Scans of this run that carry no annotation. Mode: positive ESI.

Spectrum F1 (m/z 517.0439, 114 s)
S, over 33%: 208.9727, 192.9986
M, 8 to 33%: 363.0062, 347.0340, 177.0248
W, up to 8%: 214.9538, 104.0939, 61.8899

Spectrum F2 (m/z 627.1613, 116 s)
S, over 33%: 433.0820, 415.0711, 401.0559, 313.0390
M, 8 to 33%: 397.0594, 383.0459, 339.0545, 331.0498, 325.0387, 299.0239, 281.0135, 275.0243, 257.0140, 174.0384

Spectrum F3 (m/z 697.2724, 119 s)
S, over 33%: 363.1547, 331.1284, 208.0967
M, 8 to 33%: 345.1440, 335.1238, 271.1073, 156.0656
W, up to 8%: 697.2724, 330.1213, 319.1284, 305.1134, 299.1030, 289.1183, 287.1014

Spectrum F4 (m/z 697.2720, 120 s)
S, over 33%: 363.1548, 331.1292, 208.0970
M, 8 to 33%: 345.1450, 335.1243, 319.1284, 156.0654
W, up to 8%: 327.1326, 313.1194, 305.1148, 299.1041, 289.1187, 287.1032, 271.1075

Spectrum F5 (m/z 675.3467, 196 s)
S, over 33%: 269.1259, 210.0526
M, 8 to 33%: 182.0578
W, up to 8%: 523.5280, 489.4006, 336.3246

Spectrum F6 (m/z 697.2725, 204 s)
S, over 33%: 363.1549, 335.1241, 331.1283, 208.0968
M, 8 to 33%: 697.2740, 345.1460, 336.3264, 330.1227, 319.1284, 299.1013, 289.1183, 271.1080, 156.0657
W, up to 8%: 336.2913

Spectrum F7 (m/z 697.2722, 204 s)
S, over 33%: 363.1547, 335.1232, 331.1289, 208.0968
M, 8 to 33%: 345.1443, 319.1281, 313.1183, 289.1181, 271.1072, 156.0657
W, up to 8%: 697.2728, 336.3206, 305.1133, 287.1026

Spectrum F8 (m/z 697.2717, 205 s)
S, over 33%: 363.1547, 331.1285, 208.0969
M, 8 to 33%: 345.1458, 335.1241, 327.1344, 319.1285, 271.1065, 156.0656
W, up to 8%: 571.2092, 301.1188, 299.1047, 289.1169, 140.0695

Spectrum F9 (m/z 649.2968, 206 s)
S, over 33%: 205.0969, 188.0704
M, 8 to 33%: 269.1259
W, up to 8%: 617.2980, 532.2639, 336.3255, 336.2866, 276.0373, 265.7502, 210.0531, 182.0563, 125.1575, 82.9074, 58.8910

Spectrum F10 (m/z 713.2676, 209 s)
S, over 33%: 379.1494, 362.1465, 318.1225, 154.0860
M, 8 to 33%: 361.1394, 347.1231, 336.3171, 336.1312, 335.1241, 329.1121, 305.1131, 300.1107, 287.1021, 136.0763

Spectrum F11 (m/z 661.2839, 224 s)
S, over 33%: 269.1259, 210.0525
M, 8 to 33%: 182.0577

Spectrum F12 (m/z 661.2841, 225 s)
S, over 33%: 269.1259, 210.0524
M, 8 to 33%: 182.0577
W, up to 8%: 415.1480

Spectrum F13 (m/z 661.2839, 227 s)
S, over 33%: 269.1259, 210.0525
M, 8 to 33%: 182.0577
W, up to 8%: 415.1476

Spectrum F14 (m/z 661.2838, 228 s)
S, over 33%: 269.1258, 210.0524
M, 8 to 33%: 182.0576
W, up to 8%: 415.1476

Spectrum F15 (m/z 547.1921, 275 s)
S, over 33%: 181.0495
M, 8 to 33%: 385.1393, 159.0916

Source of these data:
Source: Pueraria montana
Instrument: Orbitrap Fusion
Study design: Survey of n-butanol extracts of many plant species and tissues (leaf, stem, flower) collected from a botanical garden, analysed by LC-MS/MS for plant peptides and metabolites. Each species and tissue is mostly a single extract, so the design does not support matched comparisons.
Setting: botanical garden, adult live plants
Study: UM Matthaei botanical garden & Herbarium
